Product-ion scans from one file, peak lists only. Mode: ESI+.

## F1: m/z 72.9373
41.0377,0.01
42.9995,0.07
44.0143,0.04
44.0506,0.02
44.9974,0.04
45.0342,0.30
45.0610,0.01
55.9351,0.90
72.9374,1.00

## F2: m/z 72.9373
41.0132,0.03
43.0176,0.04
44.0499,0.05
45.0340,0.16
55.9347,0.71
55.9690,0.01
56.0499,0.03
56.9430,0.01
58.0230,0.06
72.9369,1.00

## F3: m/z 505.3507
104.1066,0.03
105.1097,0.08
217.9671,0.03
245.1502,0.17
283.1873,1.00
284.1903,0.12
425.3441,0.03
441.7932,0.04
446.2726,0.08
505.3485,0.52

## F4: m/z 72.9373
41.0387,0.06
43.0180,0.07
44.0492,0.04
44.9971,0.05
45.0350,0.11
55.0532,0.02
55.9348,1.00
56.1292,0.01
57.0470,0.04
72.9372,0.78

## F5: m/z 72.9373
42.0353,0.04
43.0181,0.03
44.0135,0.03
44.0497,0.07
44.9940,0.08
45.0343,0.31
55.9348,1.00
55.9558,0.06
57.0333,0.03
72.9371,0.91

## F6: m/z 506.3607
104.1059,0.26
125.0001,0.04
157.0840,0.04
181.0240,0.09
184.0721,0.07
211.1309,0.04
240.0960,0.04
339.2484,0.36
397.1985,0.04
506.3572,1.00

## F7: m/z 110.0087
65.0377,0.04
68.0244,0.14
68.9824,1.00
69.0138,0.02
81.0463,0.06
82.0647,0.18

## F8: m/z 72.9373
44.0504,0.08
45.0335,0.04
45.0521,0.03
55.9346,0.95
55.9668,0.01
56.0511,0.10
72.9371,1.00

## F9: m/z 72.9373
41.0385,0.05
42.0330,0.02
44.0487,0.03
44.9970,0.07
45.0126,0.02
45.0341,0.16
45.0512,0.04
55.8403,0.02
55.9347,1.00
72.9372,0.80

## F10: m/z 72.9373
41.0381,0.09
43.0178,0.12
44.0476,0.02
44.3085,0.04
45.0154,0.07
45.0338,0.39
46.6559,0.03
55.0536,0.03
55.9348,0.54
72.9376,1.00

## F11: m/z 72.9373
41.0125,0.04
42.0335,0.05
43.0172,0.09
43.0539,0.04
44.0500,0.05
45.0341,0.29
55.0558,0.04
55.9348,1.00
56.1386,0.05
72.9372,0.96

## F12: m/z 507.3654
90.9761,0.06
104.1068,0.67
124.9979,0.07
219.1682,0.08
240.1049,0.06
283.1865,0.14
334.8100,0.07
339.2495,0.97
340.2491,0.12
507.3637,1.00

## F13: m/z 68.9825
41.2920,0.04
42.0328,0.20
52.9399,0.21
53.9376,0.35
55.8396,0.05
67.0525,1.00

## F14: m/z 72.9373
41.0399,0.01
42.0086,0.06
43.0174,0.11
43.0373,0.02
44.0489,0.06
45.0340,0.39
45.0525,0.09
55.9346,1.00
72.9369,0.97

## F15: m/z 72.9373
41.0402,0.07
42.0334,0.06
44.0495,0.04
44.9967,0.03
45.0166,0.13
45.0338,0.07
45.0539,0.03
55.9346,0.45
55.9807,0.01
72.9370,1.00

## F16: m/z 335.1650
163.0170,0.04
168.9935,0.03
183.0099,0.04
189.1631,0.04
237.0548,0.10
253.0880,0.05
329.1141,0.04
331.1353,0.15
333.1491,0.62
335.1666,1.00

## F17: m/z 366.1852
155.9850,1.00
169.9992,0.33
224.0470,0.33
238.0630,0.49
263.0713,0.54
275.0714,0.34
277.0869,0.59
291.1048,0.41
332.1430,0.49
334.1570,0.73

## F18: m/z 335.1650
225.0590,0.04
237.0570,0.13
264.0806,0.04
275.0738,0.06
283.1106,0.06
285.1262,0.04
303.2154,0.07
331.1351,0.12
333.1488,0.78
335.1656,1.00

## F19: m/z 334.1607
133.9801,0.87
141.9709,0.52
155.9866,1.00
225.0570,0.55
237.0551,0.73
275.0749,0.42
277.0865,0.43
283.1116,0.39
291.1027,0.44
331.1335,0.49

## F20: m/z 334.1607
141.9701,1.00
155.9856,0.78
237.0566,0.35
238.0653,0.29
265.0900,0.28
275.0704,0.65
289.0875,0.38
291.1032,0.25
331.1331,0.36
332.1413,0.36

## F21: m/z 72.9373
42.0337,0.12
43.0179,0.13
43.0537,0.03
44.0495,0.03
45.0334,0.18
55.9344,0.78
56.1213,0.03
57.0460,0.03
57.3155,0.02
72.9367,1.00

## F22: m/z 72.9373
42.9999,0.11
43.0182,0.01
43.0746,0.02
44.0489,0.05
45.0327,0.06
55.9350,0.70
55.9626,0.01
56.0797,0.01
72.9371,1.00

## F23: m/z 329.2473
67.0549,0.59
119.0874,0.54
121.0994,0.53
147.1140,0.47
153.0896,0.52
177.1629,0.63
207.1380,0.54
215.1763,0.42
293.2226,0.54
329.2480,1.00

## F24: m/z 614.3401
86.0964,0.05
104.1068,0.32
105.1104,0.02
465.2309,0.05
487.2780,0.21
488.2773,0.03
546.3515,1.00
547.3562,0.13

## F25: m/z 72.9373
40.0181,0.05
41.0381,0.05
42.0344,0.08
44.0512,0.02
44.9967,0.06
45.0336,0.10
45.2322,0.02
55.9350,0.47
58.0403,0.04
72.9371,1.00

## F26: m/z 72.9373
43.0185,0.05
45.0339,0.23
55.2465,0.01
55.9347,0.69
55.9629,0.01
72.9373,1.00

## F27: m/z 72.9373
41.0389,0.06
43.0174,0.01
43.0551,0.02
44.0493,0.10
44.9969,0.03
45.0321,0.04
55.9349,0.36
56.0797,0.01
58.0420,0.05
72.9375,1.00

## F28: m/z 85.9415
40.9702,0.60
44.0131,0.44
45.0324,0.28
57.9359,1.00

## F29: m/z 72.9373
41.0390,0.04
43.0178,0.02
43.0371,0.02
45.0345,0.12
55.9349,0.48
56.0849,0.01
58.0622,0.03
72.9370,1.00

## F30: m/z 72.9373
43.0174,0.03
44.9986,0.06
45.0337,0.10
46.0664,0.04
55.9346,0.48
58.0411,0.01
72.9371,1.00

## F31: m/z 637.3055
55.0556,0.01
57.0697,0.02
147.1161,0.02
163.0115,0.01
337.0241,0.01
525.1755,0.08
526.1810,0.01
581.2412,0.78
582.2415,0.08
637.3041,1.00

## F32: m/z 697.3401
60.0551,0.02
60.0812,0.23
61.0846,0.02
393.0845,0.02
525.1705,0.01
581.2400,0.17
637.3036,1.00
637.4172,0.02
638.3035,0.20

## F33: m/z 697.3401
60.0560,0.02
60.0812,0.22
61.0843,0.02
62.0621,0.02
100.1136,0.02
147.1161,0.02
525.1757,0.02
581.2406,0.21
637.3029,1.00
638.3068,0.19

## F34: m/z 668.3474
525.1725,0.06
581.2441,0.23
582.2438,0.02
600.2324,0.02
637.0429,0.03
637.2111,0.02
637.3039,1.00
638.0139,0.02
638.3065,0.12
668.3442,0.25

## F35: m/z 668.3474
57.0702,0.05
90.9761,0.03
527.7021,0.02
568.8418,0.03
581.2392,0.35
621.7465,0.02
637.2512,0.02
637.3035,1.00
638.3076,0.19
668.3466,0.25

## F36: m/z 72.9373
41.0261,0.04
42.9992,0.01
43.0387,0.06
44.0497,0.06
44.9965,0.02
45.0338,0.13
46.0663,0.01
55.9347,0.62
56.0592,0.01
72.9375,1.00

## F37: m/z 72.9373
42.9990,0.04
44.0491,0.11
45.0161,0.01
45.0339,0.05
55.0539,0.05
55.9347,1.00
56.0589,0.01
72.9370,0.73

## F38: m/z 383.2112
141.9702,0.79
155.9867,0.94
170.0018,1.00
184.0175,0.53
198.0325,0.69
212.0483,0.82
226.0646,0.74
240.0793,0.51
254.0950,0.44
281.1180,0.34

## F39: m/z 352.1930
72.0814,0.03
93.0689,0.04
239.0756,0.03
255.0874,0.04
279.2165,0.66
307.1331,0.08
309.1504,0.49
310.1473,0.05
311.1664,1.00
312.1678,0.07

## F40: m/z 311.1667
146.9869,0.25
168.9929,0.21
179.0508,0.19
227.0695,0.20
253.0843,0.18
279.2152,0.25
303.1023,0.24
307.1326,0.71
309.1491,0.92
311.1673,1.00

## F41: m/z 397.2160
100.9556,0.24
160.9900,0.46
172.9890,0.24
175.0048,0.38
187.0089,0.21
201.0216,0.14
215.0367,0.11
259.0986,0.13
315.1622,1.00
316.1628,0.11

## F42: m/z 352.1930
72.0810,0.08
110.1027,0.03
253.0829,0.04
279.2167,0.57
280.2183,0.03
307.1330,0.10
309.1499,0.40
310.1558,0.03
311.1657,1.00
312.1693,0.10

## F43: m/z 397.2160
114.9832,0.09
128.9997,0.11
158.9734,0.11
160.9899,0.42
172.9899,0.29
175.0058,0.36
187.0061,0.21
189.0192,0.11
211.0769,0.16
315.1619,1.00

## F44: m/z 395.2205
156.9786,0.15
158.9946,0.27
170.9947,0.23
173.0104,0.40
185.0095,0.16
187.0251,0.10
199.0258,0.09
209.0839,0.11
243.0893,0.11
313.1664,1.00

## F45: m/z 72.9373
41.0378,0.02
43.0353,0.05
45.0343,0.12
45.3265,0.04
55.0558,0.03
55.9347,0.93
72.9373,1.00

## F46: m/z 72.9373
41.0399,0.05
44.0507,0.20
45.0347,0.02
55.0537,0.02
55.9349,0.45
56.0876,0.01
56.1058,0.01
70.0634,0.01
72.9373,1.00

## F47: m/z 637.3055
147.1140,0.03
393.0865,0.03
431.1127,0.02
441.0723,0.02
469.1129,0.03
525.1756,0.07
548.2884,0.02
581.2419,0.72
582.2451,0.13
637.3027,1.00

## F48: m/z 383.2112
109.9805,0.43
141.9711,0.58
155.9864,1.00
170.0016,0.41
184.0160,0.46
212.0507,0.36
226.0648,0.25
240.0803,0.71
253.0907,0.29
254.0929,0.21

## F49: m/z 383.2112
141.9707,1.00
155.9874,0.51
167.9869,0.40
170.0004,0.89
184.0165,0.44
198.0333,0.99
212.0519,0.80
226.0636,0.73
254.0961,0.82
310.1556,0.46

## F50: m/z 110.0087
42.0419,0.12
66.0397,0.07
68.9822,1.00
80.0853,0.03
93.0533,0.10

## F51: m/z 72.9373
41.0126,0.02
41.0387,0.05
43.0183,0.04
43.0362,0.10
45.0338,0.30
45.0536,0.08
55.9346,1.00
72.9369,0.91

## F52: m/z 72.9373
42.9665,0.09
43.0175,0.04
43.0377,0.06
44.0122,0.05
44.0496,0.25
45.0160,0.14
45.0335,0.44
55.9348,0.82
71.0681,0.04
72.9371,1.00

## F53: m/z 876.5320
183.1001,0.24
201.1123,0.51
313.2363,0.56
401.2150,0.69
513.3409,0.48
529.2583,0.40
601.3152,0.50
713.4420,0.46
729.3683,0.49
876.5288,1.00

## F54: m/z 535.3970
175.1472,0.06
184.0745,0.08
240.1848,0.07
305.2440,0.07
339.2492,1.00
340.2581,0.06
481.3729,0.06
489.3957,0.06
499.3780,0.06
535.3925,0.84

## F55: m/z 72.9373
41.0383,0.02
43.0191,0.03
43.0541,0.04
44.0149,0.05
44.0758,0.01
45.0336,0.26
45.0525,0.04
55.9346,0.89
56.9355,0.04
72.9372,1.00

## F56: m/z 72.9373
42.0345,0.07
44.0495,0.05
44.9977,0.12
45.0340,0.21
45.7482,0.01
55.9346,0.93
56.2135,0.03
56.3084,0.01
72.9373,1.00

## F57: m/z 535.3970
46.0648,0.11
281.0502,0.08
285.2514,0.04
339.2503,1.00
340.2553,0.14
389.2631,0.04
391.2849,0.05
499.3714,0.05
500.3786,0.04
535.3976,0.46

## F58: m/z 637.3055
57.0693,0.04
100.1122,0.03
254.1940,0.03
337.0185,0.05
393.0742,0.03
469.1133,0.03
525.1757,0.08
581.2427,0.79
582.2403,0.08
637.3029,1.00

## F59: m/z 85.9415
40.9696,0.24
41.0400,0.02
44.0123,0.05
45.0332,0.03
53.9402,0.19
57.9348,1.00
58.0649,0.15

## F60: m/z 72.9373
41.0387,0.03
42.9974,0.02
43.0171,0.05
44.0133,0.20
44.9964,0.03
45.0339,0.11
55.9347,0.88
72.9369,1.00

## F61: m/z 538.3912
86.0964,0.05
100.1125,0.04
104.1074,0.69
121.1000,0.11
184.0724,1.00
258.1081,0.06
355.3218,0.04
502.3894,0.06
520.3740,0.14
538.3859,0.87

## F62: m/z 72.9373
42.0336,0.03
45.0334,0.23
55.9344,1.00
72.9373,0.57

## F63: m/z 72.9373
41.0388,0.28
43.0540,0.06
44.0492,0.04
45.0335,0.38
45.5423,0.09
55.9347,0.48
72.9373,1.00

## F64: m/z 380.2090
156.9772,0.33
170.9939,1.00
185.0086,0.86
199.0228,0.28
209.0833,0.19
213.0402,0.22
223.0997,0.22
335.1516,0.23
337.1617,0.33
339.1807,0.64

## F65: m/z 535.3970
121.0998,0.03
219.1346,0.06
281.0532,0.04
291.8936,0.03
339.2498,1.00
340.2529,0.14
389.1950,0.03
392.2844,0.03
415.0248,0.03
535.3958,0.70

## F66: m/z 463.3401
90.9771,0.06
211.1302,0.13
222.1531,0.08
239.1604,1.00
240.1618,0.08
247.1656,0.37
255.1717,0.08
327.2232,0.06
401.3403,0.11
463.3376,0.30

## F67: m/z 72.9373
41.0647,0.02
43.0186,0.12
43.0358,0.04
44.0504,0.06
44.9948,0.09
45.0354,0.06
45.0533,0.24
55.9349,0.61
56.1826,0.02
72.9369,1.00

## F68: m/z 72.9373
43.0374,0.03
43.0541,0.06
44.0500,0.06
44.9969,0.04
45.0344,0.34
45.0609,0.01
55.9351,0.51
55.9643,0.01
57.0560,0.03
72.9370,1.00

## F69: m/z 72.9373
41.0391,0.10
42.0335,0.06
43.0185,0.10
44.0498,0.15
45.0157,0.05
45.0342,0.08
46.0649,0.06
55.9351,0.67
56.0582,0.10
72.9374,1.00

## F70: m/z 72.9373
41.0144,0.08
41.0393,0.07
43.0187,0.05
44.0500,0.07
45.0338,0.11
45.0528,0.05
45.6350,0.02
55.0536,0.05
55.9344,0.42
72.9372,1.00

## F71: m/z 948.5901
273.1691,0.29
313.2343,0.36
401.2145,0.30
473.2707,0.20
513.3415,0.27
601.3203,0.37
713.4485,0.20
801.4248,0.19
913.5450,0.18
948.5864,1.00

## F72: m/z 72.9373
41.0387,0.09
43.0179,0.16
45.0336,0.19
55.0548,0.09
55.0803,0.01
55.9345,0.40
56.9344,0.04
72.9376,1.00

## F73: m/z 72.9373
43.0174,0.03
44.0493,0.01
45.0339,0.28
55.0400,0.03
55.9349,0.63
55.9657,0.01
56.1921,0.01
57.0518,0.05
70.0644,0.11
72.9372,1.00

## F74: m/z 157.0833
50.9526,0.09
52.9481,0.57
56.9652,0.48
67.0003,0.17
68.9417,0.18
83.9296,0.41
93.9689,0.08
94.9428,0.21
96.9373,1.00
115.9648,0.16

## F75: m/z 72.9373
41.0385,0.06
42.0345,0.08
43.0180,0.06
45.0159,0.07
45.0344,0.31
55.9347,0.69
56.0494,0.01
56.1213,0.01
72.9368,1.00

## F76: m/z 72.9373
41.0378,0.04
43.0178,0.15
43.0365,0.10
44.0501,0.15
44.9972,0.06
55.9347,0.91
55.9620,0.02
72.9374,1.00

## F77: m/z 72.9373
41.0388,0.06
43.0179,0.09
44.0137,0.03
45.0327,0.11
45.0533,0.04
53.0377,0.06
55.0540,0.07
55.9346,0.72
56.0257,0.02
72.9374,1.00

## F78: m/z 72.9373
41.0385,0.16
43.0179,0.08
44.9980,0.06
45.0170,0.12
45.0345,0.56
55.9348,0.74
56.1242,0.03
56.1753,0.02
56.9615,0.03
72.9376,1.00

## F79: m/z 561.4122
281.1693,0.05
337.2316,0.05
339.2490,0.15
360.9968,0.02
376.1393,0.02
409.2106,0.04
444.2657,0.03
477.7881,0.02
514.7472,0.02
561.4114,1.00

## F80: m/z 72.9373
41.2858,0.01
43.0179,0.06
44.0502,0.13
44.3803,0.01
44.9964,0.03
45.0344,0.37
55.9350,1.00
56.0412,0.03
58.0413,0.09
72.9373,0.80

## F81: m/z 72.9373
41.0386,0.02
43.0182,0.03
45.0157,0.05
45.0342,0.32
55.0532,0.01
55.9347,1.00
58.0415,0.01
72.9371,0.71

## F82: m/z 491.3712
95.0856,0.04
173.1270,0.05
211.1296,0.73
224.2309,0.04
239.1610,0.46
275.1977,0.10
303.2275,0.25
304.2255,0.04
357.8983,0.04
491.3698,1.00

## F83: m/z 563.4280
247.1664,0.10
339.0879,0.01
339.1920,0.01
339.2484,0.69
340.2500,0.05
417.2890,0.02
430.2028,0.02
518.0848,0.02
535.0500,0.01
563.4259,1.00

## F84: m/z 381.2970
61.0385,0.06
81.0713,0.11
95.0817,0.04
96.0886,0.07
107.0840,0.13
168.1103,0.08
295.1914,0.08
327.2555,0.04
364.1376,0.05
381.2950,1.00

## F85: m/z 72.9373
41.0386,0.05
44.0501,0.10
44.9960,0.06
45.0335,0.25
45.0524,0.04
55.0555,0.05
55.9349,0.37
56.0493,0.07
56.1273,0.01
72.9372,1.00

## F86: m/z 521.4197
81.0703,0.40
97.1008,0.62
101.0591,0.59
111.0437,0.92
129.0537,0.63
223.1716,0.37
375.3626,0.26
391.3563,0.36
503.4086,0.52
521.4135,1.00

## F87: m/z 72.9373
41.0391,0.06
42.0348,0.08
44.0502,0.17
44.9969,0.12
45.0154,0.05
45.0339,0.28
55.0538,0.05
55.9346,0.72
56.1453,0.02
72.9376,1.00

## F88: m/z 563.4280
46.0644,0.03
137.0940,0.03
189.0893,0.04
247.1603,0.03
248.1656,0.03
288.0208,0.03
339.2489,0.65
340.2394,0.04
449.2105,0.03
563.4263,1.00

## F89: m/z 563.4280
175.0729,0.03
211.0900,0.05
223.1448,0.07
247.1668,0.05
339.2504,0.71
340.2516,0.11
342.1636,0.04
408.2036,0.05
417.2890,0.06
563.4266,1.00

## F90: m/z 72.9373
41.0404,0.05
43.0361,0.08
44.0495,0.05
44.9992,0.06
45.0345,0.14
54.9477,0.06
55.0542,0.03
55.9348,0.73
56.0851,0.01
72.9371,1.00

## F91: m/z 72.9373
41.0382,0.07
42.0330,0.04
42.9997,0.10
44.0507,0.15
45.0342,0.41
46.0639,0.07
55.0541,0.06
55.9349,1.00
72.9372,0.99

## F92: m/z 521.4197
71.0863,0.49
81.0708,0.45
83.0491,0.50
83.0852,0.51
101.0594,0.72
111.0443,0.87
111.1165,0.47
379.2840,0.38
503.4070,0.55
521.4147,1.00

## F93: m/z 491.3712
95.0836,0.03
99.0441,0.03
211.1299,1.00
212.1328,0.04
212.1634,0.03
268.1396,0.03
303.2265,0.15
304.2317,0.06
356.1479,0.02
491.3729,0.28

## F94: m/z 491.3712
83.0844,0.03
209.1128,0.03
211.1296,1.00
229.8935,0.03
236.0133,0.02
239.1608,0.04
273.2221,0.03
303.2273,0.27
427.8156,0.03
491.3689,0.31

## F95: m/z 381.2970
87.9800,0.14
90.9776,0.15
193.1985,0.08
203.8626,0.09
251.2629,0.13
317.3154,0.11
331.9204,0.08
349.1962,0.21
378.7207,0.11
381.2958,1.00

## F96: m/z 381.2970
90.9748,0.28
91.0518,0.18
96.9361,0.13
98.9598,0.17
162.1027,0.10
179.1063,0.10
265.1177,0.09
323.9429,0.16
363.3036,0.12
381.2940,1.00

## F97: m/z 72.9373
41.0387,0.10
42.0336,0.04
43.0179,0.03
44.0493,0.08
45.0332,0.06
55.9346,0.57
55.9624,0.01
58.0273,0.02
58.0427,0.04
72.9372,1.00

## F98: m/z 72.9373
41.0149,0.08
41.0386,0.11
44.0140,0.09
44.0478,0.06
44.9989,0.08
45.0335,0.11
45.0559,0.12
55.9350,0.91
56.0492,0.05
72.9374,1.00

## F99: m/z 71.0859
41.0403,0.29
43.0562,1.00
43.0984,0.01
44.0515,0.38

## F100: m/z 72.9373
41.0275,0.08
41.0396,0.07
43.0195,0.18
44.0154,0.15
44.0513,0.07
44.0583,0.08
45.0351,0.14
46.0674,0.14
55.9365,1.00
72.9391,0.89

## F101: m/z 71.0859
41.0399,1.00
43.0548,0.19
45.0133,0.06
46.6922,0.05
53.9400,0.25
55.9348,0.04

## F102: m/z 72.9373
41.0388,0.09
43.0004,0.07
44.0142,0.11
44.9980,0.09
45.0349,0.22
45.0549,0.02
45.2837,0.02
55.9356,0.81
56.1200,0.03
72.9381,1.00

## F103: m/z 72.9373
42.0352,0.09
43.0184,0.09
44.0126,0.02
44.0499,0.08
44.9961,0.05
45.0338,0.38
46.0666,0.04
55.9348,0.42
70.0648,0.08
72.9371,1.00

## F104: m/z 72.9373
41.0271,0.03
41.0392,0.11
43.0183,0.12
43.0367,0.06
44.0094,0.06
44.5172,0.02
45.0343,0.71
55.0533,0.01
55.9352,0.62
72.9374,1.00

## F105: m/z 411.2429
141.9706,0.73
155.9861,1.00
170.0008,0.72
184.0177,0.85
198.0329,0.61
212.0479,0.73
226.0636,0.80
240.0803,0.85
254.0951,0.40
268.1105,0.28

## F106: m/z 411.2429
141.9706,0.47
155.9865,0.65
170.0025,1.00
184.0170,0.74
198.0313,0.94
212.0495,0.97
226.0642,0.88
240.0798,0.55
254.0959,0.66
268.1100,0.34

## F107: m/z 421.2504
64.9760,0.03
110.9906,0.02
119.0833,0.02
146.9880,0.02
335.1622,0.03
337.1788,0.11
339.1972,1.00
340.1984,0.15
358.2577,0.02
380.1996,0.03

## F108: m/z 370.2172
73.0474,1.00
125.9734,0.19
141.9696,0.36
155.9863,0.28
170.0022,0.40
198.0317,0.28
226.0659,0.20
240.0810,0.34
266.9952,0.24
267.1032,0.25

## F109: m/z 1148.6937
201.1128,0.06
313.2347,0.09
401.2157,0.06
473.2768,0.09
513.3435,0.15
601.3156,0.12
713.4484,0.06
801.4239,0.07
1001.5181,0.07
1148.6907,1.00

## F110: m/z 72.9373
43.0174,0.02
43.0339,0.11
44.9966,0.02
45.0342,0.60
55.0551,0.13
55.9346,0.71
55.9558,0.06
72.9374,1.00

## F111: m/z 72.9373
41.0378,0.02
42.0343,0.29
44.9971,0.08
45.0340,0.34
45.0527,0.12
55.9352,0.69
56.9337,0.04
57.0162,0.03
72.9373,1.00

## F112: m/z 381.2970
88.9779,0.21
95.0834,0.23
111.1177,0.18
168.0038,0.14
220.1736,0.17
240.7978,0.15
263.8820,0.15
308.2436,0.23
340.2002,0.15
381.2974,1.00

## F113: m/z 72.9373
41.0388,0.11
43.0000,0.07
44.0129,0.06
44.0503,0.35
45.0324,0.07
55.9347,1.00
55.9559,0.08
56.9346,0.02
72.9373,0.80

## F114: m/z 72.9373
42.0347,0.14
43.0176,0.10
43.0357,0.09
44.0480,0.06
44.7694,0.04
45.0133,0.08
45.0341,0.60
55.9349,0.91
58.0640,0.04
72.9369,1.00

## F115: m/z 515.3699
90.9757,0.05
119.0835,0.04
237.1414,0.04
247.1652,1.00
248.1712,0.05
265.1764,0.51
273.1813,0.46
274.1851,0.06
291.1923,0.26
515.3743,0.06

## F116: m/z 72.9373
43.0539,0.05
44.0500,0.14
45.0336,0.15
55.9344,0.76
55.9626,0.01
56.4685,0.01
57.1657,0.02
72.9371,1.00

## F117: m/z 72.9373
41.0146,0.08
42.0344,0.09
42.9989,0.02
44.0502,0.07
44.9975,0.06
45.0340,0.18
55.9346,0.34
56.2061,0.02
70.0658,0.01
72.9373,1.00

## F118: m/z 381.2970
55.0554,0.19
102.0625,0.16
107.0844,0.08
147.0620,0.09
149.0947,0.14
163.0738,0.08
210.0289,0.09
257.7706,0.11
275.1761,0.14
381.2975,1.00

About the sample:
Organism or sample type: Homo sapiens
Acquired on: 6545 Q-TOF LC/MS
Data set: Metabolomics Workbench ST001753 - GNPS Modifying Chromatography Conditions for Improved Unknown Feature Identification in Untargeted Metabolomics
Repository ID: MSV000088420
